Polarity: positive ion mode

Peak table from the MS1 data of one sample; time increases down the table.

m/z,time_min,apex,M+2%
140.966,18.02,2.9e1,-
361.811,18.03,1.5e1,-
685.587,18.03,8.1e0,-
208.426,18.03,6.1e0,-
512.823,18.04,2.5e1,-
117.942,18.04,2.5e1,-
242.895,18.04,1.6e1,-
238.373,18.04,1.6e1,-
410.792,18.04,1.5e1,-
334.793,18.05,2.0e1,-
138.994,18.05,1.7e1,-
125.960,18.05,9.9e0,-
101.966,18.05,7.1e0,-
217.865,18.05,1.6e1,-
146.974,18.06,1.8e1,-
202.015,18.07,1.0e1,-
510.712,18.09,8.1e0,-
256.889,18.10,3.0e1,-
406.790,18.10,2.0e1,-
129.957,18.10,1.1e1,-
160.968,18.10,1.0e1,-
136.462,18.10,1.6e1,-
481.731,18.10,1.3e1,-
398.777,18.10,8.1e0,-
102.020,18.10,7.1e0,-
130.014,18.10,5.1e0,-
244.869,18.11,3.3e1,-
276.898,18.11,3.0e1,-
113.016,18.11,5.1e0,-
176.980,18.12,1.0e1,-
295.876,18.12,9.1e0,-
509.723,18.13,2.6e1,-
409.797,18.14,1.5e1,-
125.969,18.15,1.0e1,-
299.910,18.16,1.3e1,-
115.972,18.16,3.5e1,-
117.964,18.16,1.4e1,-
115.968,18.17,3.1e1,-
334.783,18.17,6.1e0,-
112.015,18.18,1.8e1,-
155.979,18.18,1.0e1,-
135.954,18.18,5.1e0,-
259.894,18.19,3.1e1,-
118.941,18.19,6.1e0,-
263.870,18.20,3.4e1,-
184.991,18.20,1.6e1,-
153.000,18.20,6.9e0,-
149.953,18.21,1.7e1,-
512.835,18.21,1.1e1,-
138.977,18.21,9.1e0,-
135.947,18.22,8.4e0,-
100.936,18.22,7.2e0,-
112.957,18.23,1.6e1,-
412.769,18.23,6.4e0,-
154.965,18.24,1.7e1,-
361.797,18.24,1.1e1,-
245.872,18.24,6.1e0,-
117.939,18.25,2.0e1,-
131.935,18.25,1.0e1,-
100.511,18.26,1.5e1,-
235.873,18.26,1.3e1,-
213.896,18.26,5.1e0,-
414.757,18.27,1.0e1,-
127.956,18.27,5.2e0,-
125.969,18.27,8.8e0,-
272.894,18.27,8.1e0,-
102.012,18.27,5.8e0,-
154.974,18.28,2.5e1,-
103.962,18.28,7.1e0,-
145.930,18.29,2.6e1,-
124.958,18.30,6.1e0,-
100.927,18.31,7.6e0,-
146.937,18.31,7.1e0,-
117.935,18.32,1.7e1,-
156.017,18.32,8.1e0,-
244.878,18.33,1.4e1,-
114.079,18.33,7.1e0,-
137.967,18.34,6.1e0,-
112.016,18.34,6.0e0,-
114.969,18.36,3.2e1,-
149.960,18.36,1.1e1,-
248.868,18.36,8.1e0,-
158.007,18.36,6.1e0,-
102.953,18.36,5.1e0,-
129.956,18.38,7.1e0,-
361.808,18.38,6.1e0,-
139.964,18.39,4.4e1,-
185.988,18.39,2.3e1,-
143.042,18.41,6.1e0,-
246.866,18.42,4.5e1,-
128.953,18.42,3.8e1,-
480.722,18.42,9.1e0,-
143.960,18.43,4.0e1,-
102.095,18.43,1.9e1,-
108.971,18.43,8.1e0,-
140.960,18.45,1.0e1,-
111.028,18.45,8.1e0,-
193.927,18.46,1.4e1,-
146.936,18.46,1.1e1,-
158.007,18.47,9.7e0,-
131.931,18.49,5.8e0,-
236.941,18.49,5.1e0,-
112.958,18.51,1.1e1,-
303.886,18.51,1.0e1,-
186.963,18.52,3.3e1,-
185.989,18.52,1.5e1,-
410.781,18.52,7.1e0,-
512.839,18.54,7.1e0,-
287.891,18.54,9.1e0,-
163.945,18.55,9.2e0,-
114.071,18.55,5.1e0,-
143.962,18.56,4.1e1,-
154.969,18.57,9.9e0,-
117.939,18.59,2.7e1,-
107.953,18.59,1.2e1,-
186.966,18.60,2.8e1,-
114.975,18.60,1.8e1,-
146.941,18.60,1.7e1,-
115.976,18.62,9.1e0,-
201.007,18.63,1.7e1,-
112.960,18.63,8.1e0,-
131.930,18.65,5.8e0,-
145.968,18.65,1.0e1,-
303.892,18.65,8.1e0,-
100.930,18.66,1.6e1,-
195.923,18.66,6.1e0,-
146.946,18.67,1.6e1,-
139.964,18.68,3.0e1,-
114.966,18.68,1.9e1,-
185.991,18.68,1.4e1,-
263.872,18.69,1.7e1,-
100.935,18.69,1.5e1,-
135.951,18.71,2.4e1,-
159.971,18.71,2.3e1,-
246.866,18.72,2.2e1,-
117.939,18.73,3.4e1,-
101.968,18.75,8.1e0,-
139.967,18.76,2.6e1,-
107.069,18.76,6.1e0,-
201.004,18.78,1.1e1,-
193.924,18.82,1.2e1,-
115.971,18.82,8.1e0,-
121.119,18.82,5.1e0,-
155.005,18.83,2.7e1,-
408.791,18.83,1.7e1,-
235.874,18.83,8.7e0,-
201.023,18.86,1.4e1,-
102.092,18.86,1.4e1,-
115.982,18.86,6.1e0,-
118.946,18.87,4.4e1,-
140.996,18.87,7.1e0,-
111.972,18.88,9.5e0,-
193.926,18.89,1.1e1,-
156.968,18.90,5.1e0,-
140.965,18.93,6.1e0,-
146.942,18.93,1.9e1,-
100.936,18.93,1.2e1,-
276.911,18.93,6.1e0,-
117.936,18.95,2.4e1,-
185.992,18.96,1.6e1,-
111.965,18.97,1.0e1,-
195.911,18.97,7.1e0,-
138.968,18.98,5.1e0,-
159.970,19.00,2.1e1,-
145.932,19.01,3.0e1,-
118.946,19.02,4.2e1,-
241.886,19.03,9.1e0,-
453.787,19.04,8.1e0,-
163.942,19.04,1.4e1,-
163.103,19.04,8.1e0,-
114.079,19.04,5.1e0,-
139.964,19.05,1.8e1,-
145.939,19.07,3.5e1,-
100.937,19.07,1.2e1,-
135.949,19.08,3.0e1,-
182.968,19.08,1.6e1,-
130.971,19.09,2.2e1,-
118.942,19.11,4.1e1,-
155.006,19.12,2.6e1,-
128.957,19.12,1.9e1,-
145.934,19.13,3.7e1,-
118.945,19.13,3.7e1,-
102.090,19.14,1.4e1,-
137.970,19.17,5.1e0,-
126.962,19.19,5.1e0,-
453.785,19.20,1.2e1,-
159.969,19.20,1.4e1,-
128.951,19.21,2.0e1,-
146.940,19.23,1.6e1,-
145.933,19.26,2.6e1,-
155.002,19.26,2.0e1,-
201.009,19.26,7.1e0,-
184.979,19.26,6.1e0,-
143.965,19.27,2.5e1,-
107.074,19.27,6.1e0,-
107.954,19.28,1.2e1,-
297.076,19.29,6.1e0,-
142.969,19.30,2.3e1,-
142.964,19.31,2.4e1,-
185.993,19.31,1.6e1,-
